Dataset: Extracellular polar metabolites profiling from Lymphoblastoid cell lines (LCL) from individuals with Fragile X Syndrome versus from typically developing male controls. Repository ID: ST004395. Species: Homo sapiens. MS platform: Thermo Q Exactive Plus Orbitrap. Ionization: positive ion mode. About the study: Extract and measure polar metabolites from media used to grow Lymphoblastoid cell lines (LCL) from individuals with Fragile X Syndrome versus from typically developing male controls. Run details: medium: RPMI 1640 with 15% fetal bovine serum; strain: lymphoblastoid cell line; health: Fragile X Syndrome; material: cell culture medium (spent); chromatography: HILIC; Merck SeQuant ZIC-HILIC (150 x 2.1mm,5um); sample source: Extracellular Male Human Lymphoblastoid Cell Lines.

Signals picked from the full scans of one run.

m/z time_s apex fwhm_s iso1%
128.953 307 3.9e5 16 -
267.173 307 1.5e5 44 -
112.046 307 1.3e5 6 -
417.376 307 6.3e4 40 -
339.263 307 5.2e4 26 -
198.124 307 4.4e4 17 -
125.038 307 4.0e4 14 -
112.054 309 1.4e5 16 -
112.046 309 1.2e5 17 -
175.090 309 5.3e4 36 -
89.060 309 4.3e4 10 -
684.201 309 3.3e4 11 -
242.113 310 9.8e4 23 -
198.017 310 7.3e4 66 -
146.154 310 4.6e4 23 -
94.040 312 8.5e4 17 -
112.039 312 6.6e4 23 -
112.056 312 6.4e4 17 -
113.103 312 4.8e4 36 -
194.103 312 3.5e4 11 -
266.053 313 2.6e5 20 -
133.043 313 1.3e5 11 -
166.097 313 1.2e5 53 -
186.076 313 6.9e4 26 -
129.055 313 6.0e4 37 -
237.196 313 5.9e4 34 -
206.048 313 5.6e4 19 -
169.108 313 5.5e4 20 -
135.066 313 4.9e4 30 -
165.102 313 4.7e4 21 -
113.090 313 4.5e4 21 -
127.061 313 4.5e4 14 -
313.175 313 4.2e4 39 -
211.107 313 4.1e4 19 -
205.108 313 3.8e4 13 -
218.211 313 3.7e4 10 -
85.040 313 3.7e4 6 -
206.103 313 3.6e4 9 -
560.469 313 3.6e4 17 -
192.138 313 3.4e4 11 -
113.048 315 3.3e5 9 -
84.081 315 2.7e5 34 -
208.064 315 1.9e5 20 -
113.071 315 1.7e5 40 -
477.170 315 1.1e5 19 -
120.102 315 1.0e5 14 -
251.083 315 8.2e4 27 -
193.108 315 8.2e4 39 -
138.055 315 7.9e4 46 -
137.071 315 7.6e4 56 -
203.102 315 7.4e4 33 -
304.299 315 7.1e4 53 -
95.024 315 6.7e4 17 -
157.170 315 6.5e4 49 -
234.114 315 6.0e4 9 -
183.068 315 5.6e4 14 -
191.092 315 5.4e4 16 -
339.141 315 4.6e4 9 -
201.975 316 9.8e4 21 -
192.944 316 6.3e4 14 -
123.067 316 5.3e4 36 -
210.112 316 5.1e4 16 -
136.062 316 4.3e4 19 -
100.040 316 4.2e4 23 -
181.097 316 4.0e4 16 -
127.050 316 3.9e4 26 -
163.133 316 3.7e4 16 -
127.123 317 1.5e5 19 -
74.098 317 9.8e4 13 -
168.149 317 6.7e4 34 -
156.042 317 5.0e4 16 -
358.233 317 4.6e4 26 -
149.071 317 3.2e4 7 -
203.971 319 4.1e4 10 -
240.142 319 3.8e4 21 -
88.095 319 3.4e4 20 -
172.097 320 1.4e5 46 -
129.139 320 1.3e5 34 -
126.091 320 6.3e4 47 -
272.999 320 6.1e4 11 -
88.073 320 6.0e4 16 -
485.198 322 1.2e5 10 -
157.061 322 9.8e4 11 -
286.151 322 5.0e4 20 -
81.070 322 4.3e4 19 -
107.967 323 2.6e5 20 -
382.111 323 6.1e4 9 -
186.008 323 4.5e4 31 -
114.037 323 4.5e4 14 -
200.128 323 3.6e4 16 -
258.108 325 2.2e5 14 -
176.066 325 1.3e5 14 -
76.357 325 6.2e4 10 -
206.103 325 5.0e4 11 -
185.048 325 5.0e4 14 -
148.993 325 4.9e4 14 -
185.128 325 4.3e4 23 -
341.097 326 3.0e5 13 -
192.065 326 2.4e5 13 -
262.164 326 1.7e5 24 -
280.090 326 1.2e5 10 -
292.043 326 1.2e5 14 -
343.093 326 1.1e5 14 -
175.119 326 1.0e5 46 -
176.092 326 9.5e4 14 -
204.087 326 8.0e4 43 -
111.067 326 4.9e4 26 -
132.056 326 3.8e4 11 -
163.086 326 3.7e4 16 -
146.060 327 2.6e5 16 -
269.124 327 2.6e5 13 -
97.084 327 1.5e5 46 -
203.081 327 1.3e5 16 -
450.210 327 7.1e4 10 -
187.107 327 6.4e4 29 -
260.071 327 6.2e4 13 -
222.087 327 6.0e4 11 -
251.017 327 5.3e4 9 -
147.055 327 5.1e4 30 -
89.073 327 4.6e4 11 -
191.110 327 4.5e4 10 -
160.152 327 4.3e4 23 -
176.070 327 3.8e4 13 -
709.195 329 1.4e5 17 -
221.092 329 1.3e5 17 -
98.060 329 1.2e5 19 -
193.094 329 1.0e5 16 -
183.113 329 1.0e5 20 -
200.164 329 9.3e4 17 -
213.123 329 8.1e4 26 -
357.087 329 6.4e4 16 -
236.055 329 5.3e4 13 -
334.222 329 5.0e4 11 -
163.075 329 4.5e4 14 -
98.984 329 4.2e4 10 -
492.121 330 9.8e4 17 -
258.991 330 9.7e4 9 -
128.053 330 4.7e4 19 -
107.061 330 4.3e4 10 -
132.081 330 3.9e4 13 -
109.101 330 3.9e4 19 -
169.108 330 3.9e4 11 -
101.060 332 5.7e4 34 -
320.133 332 5.6e4 13 -
494.117 332 4.5e4 6 -
178.097 332 3.9e4 10 -
166.086 333 3.6e5 6 -
186.087 333 2.2e5 16 -
291.116 333 2.0e5 21 -
186.112 333 8.0e4 18 -
182.058 333 7.5e4 11 -
212.091 333 5.7e4 10 -
259.190 333 5.7e4 49 -
324.140 333 5.7e4 11 -
243.120 333 4.8e4 10 -
202.071 333 4.6e4 10 -
117.066 333 4.1e4 10 -
215.158 333 3.5e4 11 -
219.097 335 4.1e5 17 -
152.070 335 2.4e5 27 -
132.118 335 1.3e5 7 -
164.070 335 1.2e5 16 -
174.112 335 1.1e5 23 -
89.108 335 9.5e4 16 -
184.060 335 7.6e4 16 -
227.139 335 6.9e4 37 -
124.040 335 4.9e4 10 -
105.037 335 4.9e4 11 -
186.124 335 4.6e4 9 -
106.086 336 2.7e5 7 -
177.058 336 1.3e5 13 -
169.097 336 1.0e5 21 -
86.104 336 7.7e4 16 -
476.062 336 7.6e4 9 -
216.066 336 5.4e4 11 -
103.087 336 5.4e4 17 -
135.092 336 4.0e4 9 -
140.986 337 4.2e5 33 -
270.017 337 7.8e4 10 -
110.097 337 6.1e4 47 -
241.079 339 4.2e5 14 -
166.086 339 3.8e5 8 -
190.107 339 3.4e5 107 -
244.097 339 3.3e5 36 -
277.284 339 1.8e5 14 -
151.144 339 1.5e5 10 -
132.115 339 1.2e5 13 -
86.103 339 1.1e5 11 -
208.118 339 7.7e4 13 -
275.110 339 7.4e4 7 -
343.127 339 7.2e4 13 -
154.086 339 6.4e4 16 -
191.081 339 4.9e4 6 -
160.097 340 3.7e5 16 -
227.102 340 2.2e5 20 -
85.029 340 1.8e5 18 -
268.022 340 1.8e5 16 -
152.032 340 1.2e5 10 -
215.040 340 1.1e5 20 -
87.103 340 1.1e5 6 -
269.087 340 9.1e4 14 -
341.041 340 7.9e4 10 -
205.120 340 5.1e4 7 -
193.154 342 4.0e5 11 -
132.108 342 2.6e5 13 -
171.076 342 2.1e5 17 -
360.085 342 1.1e5 11 -
132.112 342 9.1e4 24 -
210.079 342 8.9e4 10 -
134.032 342 6.8e4 14 -
133.099 343 4.1e5 11 -
317.064 343 3.1e5 18 -
358.090 343 1.9e5 17 -
319.059 343 1.2e5 7 -
380.072 343 1.1e5 17 -
412.155 343 1.0e5 7 -
141.983 343 9.6e4 36 -
71.050 343 7.5e4 16 -
307.043 345 3.4e5 16 -
339.045 345 1.6e5 18 -
303.056 345 1.4e5 17 -
79.042 346 3.8e5 16 -
82.066 346 1.6e5 26 -
321.111 346 1.5e5 10 -
288.191 346 1.3e5 18 -
70.074 346 9.8e4 11 -
141.071 347 2.2e5 14 -
158.040 347 1.7e5 21 -
335.020 347 9.0e4 6 -
353.210 347 8.0e4 13 -
118.128 349 4.1e5 16 -
325.038 349 3.8e5 23 -
357.002 349 2.1e5 13 -
337.071 349 1.7e5 8 -
175.071 349 1.5e5 13 -
273.938 349 1.3e5 16 -
86.100 350 4.2e5 7 -
87.027 350 4.0e5 14 -
261.120 350 1.3e5 30 -
212.102 350 9.5e4 11 -
106.049 352 2.3e5 14 -
307.064 352 1.4e5 16 -
155.118 352 1.1e5 20 -
122.081 353 3.9e5 83 -
105.056 353 2.1e5 11 -
151.057 353 2.0e5 7 -
227.078 353 1.9e5 11 -
176.139 353 1.6e5 17 -
355.028 353 1.3e5 6 -
71.050 353 1.0e5 7 -
177.134 353 9.8e4 11 -
117.102 353 9.5e4 55 -
273.120 354 3.3e5 17 -
276.107 354 2.0e5 6 -
377.010 354 1.7e5 9 -
203.014 354 1.6e5 16 -
130.065 354 1.2e5 16 -
72.045 354 8.6e4 27 -
249.061 356 3.3e5 13 -
144.081 356 2.7e5 14 -
280.139 356 2.0e5 20 -
132.081 356 1.9e5 18 -
194.022 356 1.9e5 14 -
247.004 356 1.2e5 14 -
260.071 356 8.1e4 7 -
151.058 357 1.1e5 4 -
134.117 357 8.7e4 50 -
201.087 357 6.8e4 10 -
75.100 359 3.8e5 73 -
126.066 359 3.8e5 17 -
248.149 359 2.9e5 14 -
157.076 359 1.5e5 27 -
166.107 359 1.5e5 11 -
153.102 359 1.3e5 127 -
198.017 359 1.2e5 50 -
445.164 359 6.1e4 6 -
200.164 359 5.6e4 9 -
141.071 359 5.6e4 9 -
124.087 360 2.6e5 13 -
131.085 360 1.5e5 56 -
189.087 360 1.5e5 17 -
203.139 360 6.0e4 10 -
124.076 360 5.7e4 40 -
101.060 360 4.8e4 26 -
167.118 360 4.8e4 25 -
162.076 360 4.3e4 10 -
100.051 362 1.6e5 17 -
103.087 362 8.3e4 45 -
170.970 362 7.8e4 11 -
152.070 362 7.5e4 19 -
234.144 362 6.9e4 7 -
112.039 362 6.7e4 14 -
169.097 362 6.5e4 25 -
198.087 362 5.2e4 29 -
101.116 362 4.8e4 43 -
258.108 363 2.9e5 19 -
164.092 363 1.0e5 13 -
200.201 363 5.2e4 42 -
319.136 363 5.0e4 10 -
174.076 363 5.0e4 10 -
154.086 363 4.8e4 27 -
133.101 363 4.6e4 10 -
95.086 363 4.6e4 45 -
303.166 363 4.3e4 12 -
96.056 363 4.1e4 22 -
140.070 363 3.4e4 16 -
200.103 364 5.9e4 14 -
169.133 364 5.5e4 46 -
213.123 364 5.5e4 13 -
161.092 364 4.6e4 14 -
208.118 366 4.2e5 22 -
169.058 366 2.8e5 16 -
160.108 366 2.6e5 14 -
199.063 366 1.1e5 14 -
220.011 366 9.7e4 14 -
200.184 366 9.6e4 49 -
241.993 366 7.5e4 12 -
260.053 366 6.0e4 16 -
222.006 366 5.6e4 12 -
758.218 366 4.7e4 11 -
165.102 366 4.2e4 20 -
184.071 366 4.0e4 10 -
486.292 366 3.5e4 13 -
119.016 367 1.9e5 13 -
144.065 367 1.3e5 23 -
267.155 367 9.6e4 17 -
84.056 367 5.8e4 40 -
220.118 367 5.4e4 26 -
184.889 367 5.1e4 23 -
304.299 367 5.0e4 25 -
115.954 367 4.4e4 36 -
121.076 367 4.3e4 22 -
298.166 367 4.0e4 9 -
98.984 367 3.7e4 9 -
178.086 369 2.8e5 16 -
222.097 369 2.0e5 22 -
126.128 369 9.2e4 48 -
240.959 369 7.2e4 10 -
169.076 369 7.0e4 17 -
145.076 369 6.2e4 23 -
88.112 369 5.9e4 49 -
200.012 369 5.7e4 33 -
129.139 369 5.2e4 39 -
147.055 369 5.0e4 32 -
118.032 369 4.8e4 20 -
221.095 369 4.6e4 7 -
171.076 369 4.4e4 7 -
214.970 369 4.1e4 17 -
186.061 369 4.1e4 12 -
133.079 369 3.9e4 16 -
99.075 369 3.5e4 16 -
181.097 369 3.3e4 9 -
342.212 369 3.1e4 10 -
112.095 370 3.1e5 55 -
266.074 370 2.4e5 17 -
186.076 370 2.2e5 20 -
244.092 370 2.0e5 14 -
146.980 370 1.2e5 72 -
137.071 370 6.6e4 40 -
134.071 370 6.2e4 40 -
175.086 370 6.2e4 29 -
203.081 370 4.5e4 16 -
113.111 370 4.1e4 14 -
204.087 372 3.8e5 26 -
163.098 372 1.2e5 39 -
120.066 372 9.2e4 14 -
168.065 372 8.9e4 37 -
182.081 372 5.8e4 17 -
146.154 372 5.5e4 27 -
163.133 372 4.4e4 38 -
136.043 372 4.3e4 16 -
127.098 372 4.3e4 27 -
117.066 372 4.1e4 20 -
342.319 372 3.1e4 16 -
157.061 373 1.2e5 17 -
87.044 373 9.0e4 14 -
186.112 373 7.4e4 17 -
173.071 373 7.2e4 36 -
111.020 373 7.2e4 46 -
169.072 373 5.0e4 30 -
116.119 373 3.2e4 16 -
230.113 375 2.3e5 22 -
150.077 375 1.5e5 20 -
224.112 375 1.3e5 25 -
165.113 375 5.2e4 43 -
663.452 375 4.9e4 30 -
153.077 375 4.4e4 43 -
153.066 375 4.3e4 32 -
75.094 375 3.4e4 9 -
157.988 376 4.0e5 152 -
138.066 376 1.2e5 49 -
185.165 376 1.0e5 122 -
167.081 376 9.9e4 55 -
114.128 376 9.3e4 40 -
128.107 376 7.2e4 43 -
157.170 376 5.5e4 42 -
295.128 376 5.2e4 14 -
525.472 376 5.0e4 45 -
157.045 376 4.4e4 16 -
684.201 376 4.4e4 39 -
